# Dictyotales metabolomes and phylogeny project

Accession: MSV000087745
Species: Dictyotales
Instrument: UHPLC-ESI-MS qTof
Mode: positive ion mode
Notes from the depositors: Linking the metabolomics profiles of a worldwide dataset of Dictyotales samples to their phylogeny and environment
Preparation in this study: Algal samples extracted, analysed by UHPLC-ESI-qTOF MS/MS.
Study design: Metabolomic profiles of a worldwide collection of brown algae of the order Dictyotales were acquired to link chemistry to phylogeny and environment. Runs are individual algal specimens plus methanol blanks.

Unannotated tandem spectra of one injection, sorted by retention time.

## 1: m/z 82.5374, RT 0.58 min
msms <- data.frame(mz = c(49.986, 54.009, 55.933, 56.965, 58.992, 60.994, 70.908, 72.030, 77.008, 78.009, 79.006, 80.035, 81.028),
  abundance = c(17, 19, 10, 41, 13, 19, 17, 67, 100, 47, 27, 42, 10))

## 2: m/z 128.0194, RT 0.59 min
msms <- data.frame(mz = c(55.934, 80.052, 82.014, 95.019, 97.009, 100.023, 105.004, 106.005, 117.923, 118.035, 119.035, 120.029, 123.014, 124.015, 125.012, 128.020),
  abundance = c(4, 2, 3, 3, 7, 9, 15, 6, 2, 28, 3, 2, 100, 13, 10, 5))

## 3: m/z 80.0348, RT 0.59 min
msms <- data.frame(mz = c(47.983, 58.998, 77.009, 80.033),
  abundance = c(42, 21, 100, 25))

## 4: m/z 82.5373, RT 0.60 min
msms <- data.frame(mz = c(49.986, 58.999, 59.999, 60.994, 62.025, 67.999, 71.029, 71.984, 72.028, 77.007, 78.030, 79.007, 79.011, 80.034, 81.028),
  abundance = c(10, 54, 7, 27, 10, 18, 48, 9, 11, 100, 10, 21, 23, 42, 10))

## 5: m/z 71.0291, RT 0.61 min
msms <- data.frame(mz = c(49.987, 53.996, 58.998, 59.326, 59.500, 59.520, 63.912, 68.526, 68.993, 71.029),
  abundance = c(8, 16, 69, 7, 5, 22, 17, 100, 7, 70))

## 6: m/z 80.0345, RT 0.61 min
msms <- data.frame(mz = c(53.042, 58.997, 69.993, 77.007),
  abundance = c(52, 80, 13, 100))

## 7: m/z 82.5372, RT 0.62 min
msms <- data.frame(mz = c(56.965, 58.998, 59.997, 60.995, 71.030, 72.029, 77.008, 78.010, 79.005, 79.013, 79.036, 80.035, 81.032),
  abundance = c(14, 100, 8, 14, 28, 8, 81, 27, 33, 13, 13, 37, 7))

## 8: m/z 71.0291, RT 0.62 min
msms <- data.frame(mz = c(46.964, 49.988, 58.997, 59.521, 59.652, 59.858, 60.005, 60.559, 65.125, 67.317, 67.997, 68.527, 68.907, 68.992, 69.028, 71.029),
  abundance = c(3, 3, 68, 23, 7, 5, 6, 2, 3, 2, 5, 100, 8, 2, 2, 36))

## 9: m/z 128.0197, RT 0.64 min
msms <- data.frame(mz = c(86.993, 100.024, 105.003, 118.035, 119.036, 120.033, 123.013, 124.015, 125.011, 128.020),
  abundance = c(3, 3, 12, 35, 4, 3, 100, 11, 9, 4))

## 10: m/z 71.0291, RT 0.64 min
msms <- data.frame(mz = c(45.753, 49.988, 53.999, 58.998, 59.521, 59.606, 59.848, 60.051, 60.423, 60.712, 67.217, 67.998, 68.527, 68.995, 69.528, 71.029),
  abundance = c(3, 6, 4, 85, 30, 3, 3, 2, 3, 2, 2, 4, 100, 5, 2, 49))

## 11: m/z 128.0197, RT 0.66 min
msms <- data.frame(mz = c(86.993, 100.024, 105.003, 118.035, 119.036, 120.033, 123.014, 124.015, 125.012, 128.020),
  abundance = c(3, 5, 16, 35, 3, 3, 100, 10, 5, 3))

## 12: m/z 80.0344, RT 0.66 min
msms <- data.frame(mz = c(58.997, 71.028, 76.996, 77.008, 80.035),
  abundance = c(27, 24, 34, 100, 8))

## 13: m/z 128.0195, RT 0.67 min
msms <- data.frame(mz = c(86.993, 100.024, 105.003, 118.035, 119.036, 120.032, 123.013, 124.014, 125.011, 128.019),
  abundance = c(2, 3, 16, 36, 3, 3, 100, 11, 8, 3))

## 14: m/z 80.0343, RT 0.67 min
msms <- data.frame(mz = c(50.459, 58.998, 59.508, 59.836, 76.118, 76.940, 77.007, 77.532),
  abundance = c(8, 100, 9, 9, 18, 11, 88, 12))

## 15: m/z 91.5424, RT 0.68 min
msms <- data.frame(mz = c(49.987, 58.998, 59.999, 60.995, 62.024, 67.997, 68.994, 71.029, 77.008, 78.010, 78.038, 79.005, 80.034, 82.014, 86.009, 89.039),
  abundance = c(6, 88, 6, 7, 3, 6, 2, 100, 53, 5, 2, 5, 97, 18, 2, 5))

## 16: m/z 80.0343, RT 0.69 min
msms <- data.frame(mz = c(58.997, 72.027, 77.007, 80.035),
  abundance = c(32, 27, 100, 36))

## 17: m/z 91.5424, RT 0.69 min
msms <- data.frame(mz = c(49.988, 58.998, 59.998, 60.995, 62.024, 67.997, 69.026, 71.029, 77.008, 78.010, 79.007, 80.035, 82.014, 83.038, 89.040),
  abundance = c(4, 60, 4, 3, 2, 2, 2, 60, 46, 3, 3, 100, 15, 3, 8))

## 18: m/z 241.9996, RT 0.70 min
msms <- data.frame(mz = c(98.977, 126.972, 134.999, 144.984, 153.010, 154.010, 155.007, 162.994, 163.995, 164.992, 181.004, 190.989, 191.990, 192.986, 200.974, 218.984, 219.985, 220.981),
  abundance = c(3, 3, 6, 3, 20, 5, 3, 51, 13, 10, 3, 16, 4, 3, 5, 100, 25, 22))

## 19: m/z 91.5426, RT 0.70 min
msms <- data.frame(mz = c(49.988, 58.998, 59.999, 60.994, 62.023, 67.999, 68.993, 69.026, 71.029, 75.903, 77.008, 78.010, 79.006, 80.035, 82.014, 83.038, 87.042, 89.040),
  abundance = c(5, 58, 2, 2, 5, 2, 6, 2, 97, 3, 49, 7, 3, 100, 31, 2, 2, 5))

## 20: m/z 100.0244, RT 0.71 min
msms <- data.frame(mz = c(53.035, 58.953, 59.954, 60.950, 74.095, 76.963, 77.965, 78.960, 94.975, 95.976, 96.972),
  abundance = c(2, 100, 4, 25, 3, 21, 5, 5, 43, 7, 18))

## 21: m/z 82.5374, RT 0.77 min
msms <- data.frame(mz = c(68.996, 71.029, 77.005),
  abundance = c(51, 100, 38))

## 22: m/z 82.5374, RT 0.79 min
msms <- data.frame(mz = c(47.071, 71.029, 77.007),
  abundance = c(39, 45, 100))

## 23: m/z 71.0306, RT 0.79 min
msms <- data.frame(mz = c(45.461, 54.603, 68.526),
  abundance = c(67, 75, 100))

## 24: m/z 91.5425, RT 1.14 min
msms <- data.frame(mz = c(55.935, 71.031, 72.936, 75.944, 77.008, 87.005, 87.042),
  abundance = c(26, 74, 100, 31, 29, 95, 29))

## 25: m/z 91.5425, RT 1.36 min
msms <- data.frame(mz = c(49.987, 53.038, 55.933, 57.935, 77.006, 78.037, 79.010, 80.034, 82.013, 87.004, 89.941),
  abundance = c(33, 77, 41, 41, 36, 38, 31, 49, 59, 33, 100))

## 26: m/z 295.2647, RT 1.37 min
msms <- data.frame(mz = c(57.069, 83.086, 85.028, 86.034, 88.975, 95.051, 97.100, 111.116, 113.063, 125.067, 135.115, 153.129, 231.952, 252.252, 265.264, 293.239, 293.254, 295.262),
  abundance = c(4, 4, 100, 4, 7, 4, 6, 5, 14, 4, 4, 4, 6, 4, 4, 5, 5, 32))

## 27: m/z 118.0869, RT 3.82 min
msms <- data.frame(mz = c(55.933, 58.064, 58.069, 59.073, 72.079, 74.975, 76.931, 78.952, 84.044, 87.907, 91.052, 97.005, 107.116, 108.960, 109.972, 112.955, 115.004, 118.086),
  abundance = c(9, 36, 42, 22, 7, 7, 6, 6, 5, 15, 6, 6, 6, 22, 11, 17, 19, 100))

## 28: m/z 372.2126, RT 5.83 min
msms <- data.frame(mz = c(75.032, 97.066, 105.069, 109.065, 109.101, 122.067, 144.079, 159.072, 190.092, 190.170, 202.084, 218.129, 228.114, 229.146, 303.101, 345.029, 354.215, 354.231),
  abundance = c(52, 61, 48, 54, 98, 57, 53, 49, 50, 53, 100, 58, 46, 57, 43, 46, 80, 48))

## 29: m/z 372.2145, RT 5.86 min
msms <- data.frame(mz = c(99.069, 109.103, 131.089, 138.047, 196.131, 198.104, 202.094, 206.083, 244.137, 246.147, 246.159, 255.122, 282.084, 298.150, 310.195, 336.206, 354.215, 372.212),
  abundance = c(14, 15, 21, 19, 14, 24, 21, 18, 21, 29, 18, 24, 18, 15, 30, 22, 24, 100))

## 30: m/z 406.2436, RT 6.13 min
msms <- data.frame(mz = c(72.062, 97.101, 100.114, 107.089, 125.094, 125.102, 144.101, 145.183, 161.128, 176.108, 189.114, 210.105, 236.152, 237.150, 285.160, 348.212, 388.250, 406.245),
  abundance = c(13, 15, 6, 14, 8, 13, 14, 5, 5, 6, 7, 5, 14, 5, 5, 6, 8, 100))

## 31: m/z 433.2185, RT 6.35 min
msms <- data.frame(mz = c(83.052, 93.070, 129.061, 130.082, 143.992, 153.112, 175.073, 186.059, 207.111, 225.016, 231.025, 255.141, 271.061, 287.133, 343.953, 373.197, 374.231, 433.219),
  abundance = c(15, 19, 13, 12, 12, 12, 11, 12, 10, 13, 11, 14, 10, 11, 11, 13, 18, 100))

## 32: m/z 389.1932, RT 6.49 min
msms <- data.frame(mz = c(95.085, 107.086, 119.087, 121.100, 159.122, 160.079, 169.107, 171.117, 183.119, 196.122, 209.121, 226.827, 237.996, 256.135, 344.198, 371.199, 387.196, 389.190),
  abundance = c(7, 7, 6, 6, 9, 6, 7, 6, 7, 6, 6, 6, 7, 8, 7, 8, 7, 100))

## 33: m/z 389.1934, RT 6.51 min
msms <- data.frame(mz = c(81.069, 99.046, 121.066, 145.104, 149.069, 175.076, 186.124, 193.046, 209.132, 219.027, 233.053, 272.180, 284.183, 330.207, 362.827, 387.167, 387.201, 389.196),
  abundance = c(9, 11, 9, 15, 10, 10, 8, 8, 11, 9, 9, 9, 11, 8, 9, 15, 14, 100))

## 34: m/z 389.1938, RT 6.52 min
msms <- data.frame(mz = c(111.083, 131.066, 139.076, 143.083, 159.115, 161.098, 187.139, 189.094, 195.119, 199.147, 205.049, 241.129, 281.196, 334.207, 355.226, 372.237, 387.171, 389.192),
  abundance = c(12, 10, 11, 12, 10, 15, 20, 10, 10, 13, 18, 10, 11, 9, 10, 21, 21, 100))

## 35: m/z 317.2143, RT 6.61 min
msms <- data.frame(mz = c(109.103, 119.086, 131.084, 143.087, 145.099, 157.103, 170.102, 171.115, 172.108, 172.127, 173.123, 174.127, 189.118, 196.123, 202.125, 231.108, 253.164, 271.219),
  abundance = c(76, 66, 84, 100, 53, 82, 75, 79, 82, 58, 81, 62, 56, 69, 67, 57, 55, 53))

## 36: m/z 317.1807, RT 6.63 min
msms <- data.frame(mz = c(81.071, 81.077, 105.069, 107.085, 109.102, 119.086, 129.069, 131.088, 157.101, 159.115, 169.098, 179.089, 181.104, 202.125, 206.110, 216.138, 298.225, 315.204),
  abundance = c(61, 78, 91, 70, 93, 64, 71, 64, 87, 59, 100, 66, 84, 82, 87, 67, 71, 66))

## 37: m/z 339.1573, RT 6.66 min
msms <- data.frame(mz = c(55.902, 77.039, 81.071, 91.053, 95.051, 107.086, 109.104, 132.090, 133.102, 147.121, 149.065, 149.097, 159.119, 161.100, 179.143, 185.143, 212.955, 339.159),
  abundance = c(37, 28, 31, 36, 50, 34, 30, 34, 41, 35, 31, 35, 36, 31, 37, 31, 38, 100))

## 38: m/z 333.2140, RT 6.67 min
msms <- data.frame(mz = c(90.047, 105.070, 109.101, 131.086, 132.084, 142.079, 145.099, 146.098, 161.058, 169.099, 171.114, 179.071, 180.098, 195.117, 197.133, 237.169, 253.159, 333.218),
  abundance = c(61, 84, 100, 55, 57, 54, 65, 92, 77, 98, 72, 97, 61, 75, 54, 54, 80, 56))

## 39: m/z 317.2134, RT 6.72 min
msms <- data.frame(mz = c(81.069, 91.054, 95.086, 105.070, 107.085, 109.101, 119.085, 131.089, 133.101, 145.102, 157.107, 159.115, 172.116, 182.106, 202.163, 298.213, 300.232, 300.245),
  abundance = c(39, 46, 46, 100, 38, 42, 75, 53, 46, 51, 55, 38, 56, 38, 45, 54, 70, 65))

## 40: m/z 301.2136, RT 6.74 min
msms <- data.frame(mz = c(79.055, 93.070, 105.073, 107.085, 109.101, 119.086, 133.101, 145.100, 155.091, 156.093, 157.099, 157.107, 159.115, 169.098, 197.132, 215.150, 246.137, 283.205),
  abundance = c(80, 92, 45, 66, 54, 69, 45, 76, 100, 67, 58, 74, 62, 57, 55, 57, 55, 85))

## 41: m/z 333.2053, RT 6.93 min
msms <- data.frame(mz = c(81.071, 91.055, 93.070, 95.086, 105.069, 107.087, 109.101, 119.084, 120.082, 121.101, 142.078, 145.103, 157.099, 159.116, 171.121, 173.095, 187.147, 199.149),
  abundance = c(74, 82, 62, 47, 81, 97, 100, 55, 57, 62, 51, 59, 58, 46, 72, 75, 46, 52))

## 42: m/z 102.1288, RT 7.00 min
msms <- data.frame(mz = c(56.964, 57.937, 58.061, 59.074, 72.086, 74.095, 74.967, 79.018, 83.003, 85.027, 88.024, 92.984, 97.007, 100.075, 102.127),
  abundance = c(32, 13, 13, 14, 22, 21, 4, 5, 16, 4, 10, 5, 13, 10, 100))

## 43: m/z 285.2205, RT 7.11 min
msms <- data.frame(mz = c(105.070, 107.085, 109.102, 119.084, 143.086, 145.101, 146.105, 155.086, 157.102, 159.116, 169.101, 171.116, 183.117, 185.133, 197.133, 199.152, 227.178, 267.209),
  abundance = c(87, 50, 43, 40, 48, 72, 41, 41, 60, 100, 63, 41, 46, 44, 55, 43, 55, 51))

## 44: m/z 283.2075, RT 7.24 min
msms <- data.frame(mz = c(81.071, 91.054, 105.070, 107.085, 119.087, 119.091, 128.062, 143.085, 145.101, 153.072, 155.084, 157.099, 169.099, 197.133, 199.149, 201.163, 209.133, 283.211),
  abundance = c(50, 58, 74, 71, 51, 58, 72, 65, 92, 55, 88, 71, 88, 81, 100, 55, 62, 65))

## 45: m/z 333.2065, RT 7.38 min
msms <- data.frame(mz = c(91.056, 95.085, 105.069, 107.085, 109.102, 119.086, 131.085, 133.104, 143.083, 145.100, 157.101, 159.117, 169.102, 171.114, 173.130, 183.116, 195.117, 333.202),
  abundance = c(51, 75, 98, 61, 100, 57, 65, 52, 81, 82, 80, 62, 72, 47, 49, 75, 76, 50))

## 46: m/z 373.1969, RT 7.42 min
msms <- data.frame(mz = c(95.084, 105.070, 109.102, 131.087, 133.100, 137.064, 143.086, 145.101, 157.074, 157.102, 159.117, 161.096, 183.116, 184.919, 210.141, 225.178, 315.201, 371.189),
  abundance = c(69, 48, 55, 68, 45, 52, 44, 85, 55, 46, 92, 58, 57, 57, 46, 51, 51, 100))

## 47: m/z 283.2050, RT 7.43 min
msms <- data.frame(mz = c(93.070, 107.086, 107.090, 109.105, 117.070, 119.086, 131.085, 142.077, 143.086, 145.101, 156.045, 157.103, 169.101, 171.116, 183.116, 195.113, 199.149, 209.127),
  abundance = c(53, 59, 54, 76, 69, 48, 51, 59, 71, 75, 50, 83, 100, 69, 61, 67, 64, 86))

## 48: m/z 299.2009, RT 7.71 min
msms <- data.frame(mz = c(81.071, 91.054, 93.069, 95.085, 105.070, 107.085, 109.101, 129.070, 131.086, 133.100, 143.086, 145.099, 155.085, 157.102, 169.102, 185.132, 195.116, 197.135),
  abundance = c(74, 65, 91, 83, 100, 60, 62, 57, 59, 62, 52, 77, 53, 53, 56, 54, 53, 61))

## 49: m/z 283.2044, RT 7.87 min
msms <- data.frame(mz = c(81.069, 105.070, 109.101, 119.084, 128.061, 129.069, 131.085, 143.084, 145.100, 157.101, 159.118, 169.101, 181.098, 183.116, 197.133, 199.148, 265.205, 283.208),
  abundance = c(71, 56, 76, 65, 77, 50, 48, 81, 89, 74, 54, 80, 50, 64, 62, 49, 48, 100))

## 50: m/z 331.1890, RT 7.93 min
msms <- data.frame(mz = c(93.070, 105.070, 109.101, 117.071, 119.086, 131.086, 133.100, 142.078, 143.084, 145.101, 157.100, 163.075, 169.100, 171.117, 183.115, 209.147, 239.176, 314.213),
  abundance = c(100, 72, 85, 56, 75, 89, 58, 62, 75, 73, 82, 64, 57, 76, 88, 75, 63, 59))

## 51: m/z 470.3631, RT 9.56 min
msms <- data.frame(mz = c(95.085, 104.108, 109.103, 110.095, 111.105, 133.109, 137.136, 138.126, 147.116, 184.073, 191.110, 199.150, 249.177, 267.179, 452.362, 452.383, 453.382, 470.362),
  abundance = c(22, 19, 22, 29, 13, 13, 22, 27, 20, 19, 19, 14, 14, 14, 21, 15, 16, 100))

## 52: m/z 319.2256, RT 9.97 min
msms <- data.frame(mz = c(81.073, 91.053, 105.071, 107.084, 107.090, 109.100, 111.088, 117.070, 119.081, 129.076, 131.084, 142.076, 145.100, 159.117, 171.116, 203.150, 317.205, 319.224),
  abundance = c(15, 9, 11, 17, 11, 16, 12, 12, 11, 11, 9, 9, 11, 15, 14, 11, 13, 100))

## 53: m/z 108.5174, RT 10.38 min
msms <- data.frame(mz = c(57.934, 67.053, 72.936, 74.996, 75.944, 87.003, 88.008, 93.950, 95.009, 96.009, 97.009, 99.936, 99.950, 106.014, 106.033),
  abundance = c(16, 19, 14, 7, 21, 100, 44, 9, 8, 37, 76, 13, 11, 41, 12))

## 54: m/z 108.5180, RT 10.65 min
msms <- data.frame(mz = c(56.964, 57.929, 57.936, 72.937, 74.937, 75.015, 77.038, 87.004, 88.005, 90.948, 93.053, 93.957, 95.082, 96.001, 96.010, 97.009, 106.015, 106.958),
  abundance = c(42, 14, 53, 39, 21, 14, 16, 83, 32, 14, 16, 45, 14, 26, 85, 100, 41, 22))

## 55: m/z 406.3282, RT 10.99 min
msms <- data.frame(mz = c(45.034, 88.043, 195.127, 197.937, 214.851, 233.161, 236.149, 283.038, 360.324, 361.331, 362.329, 375.283, 404.268, 404.328, 406.327),
  abundance = c(2, 1, 2, 1, 2, 1, 1, 2, 59, 12, 1, 1, 2, 1, 100))

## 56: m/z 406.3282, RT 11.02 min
msms <- data.frame(mz = c(81.073, 119.052, 305.308, 360.325, 361.328, 362.321, 362.342, 406.328),
  abundance = c(1, 1, 1, 56, 13, 2, 1, 100))

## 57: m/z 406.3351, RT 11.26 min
msms <- data.frame(mz = c(105.073, 129.025, 133.090, 183.113, 195.135, 243.093, 282.166, 286.143, 333.664, 357.274, 360.072, 360.328, 360.335, 361.311, 361.327, 361.349, 404.378, 406.332),
  abundance = c(11, 11, 10, 8, 19, 8, 9, 8, 8, 15, 15, 50, 54, 8, 30, 31, 8, 100))

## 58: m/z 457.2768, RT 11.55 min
msms <- data.frame(mz = c(52.053, 95.084, 110.101, 123.116, 143.960, 154.140, 159.114, 175.108, 179.094, 180.060, 213.171, 253.116, 305.237, 313.167, 315.120, 412.127, 429.126, 457.277),
  abundance = c(3, 6, 3, 3, 4, 4, 5, 4, 3, 5, 3, 3, 4, 4, 3, 3, 4, 100))

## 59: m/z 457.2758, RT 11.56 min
msms <- data.frame(mz = c(95.083, 135.107, 138.132, 139.113, 174.133, 175.146, 180.060, 185.135, 186.974, 193.162, 225.044, 287.238, 292.097, 313.172, 337.345, 337.368, 339.215, 457.274),
  abundance = c(5, 8, 7, 6, 5, 5, 9, 5, 4, 8, 4, 4, 5, 5, 12, 6, 8, 100))

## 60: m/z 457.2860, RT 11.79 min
msms <- data.frame(mz = c(109.095, 111.083, 123.076, 123.120, 135.091, 170.152, 179.173, 185.128, 197.204, 202.081, 269.225, 311.949, 313.158, 391.141, 427.133, 440.116, 455.316, 457.288),
  abundance = c(3, 5, 3, 6, 4, 5, 3, 6, 3, 6, 5, 4, 3, 5, 4, 4, 8, 100))
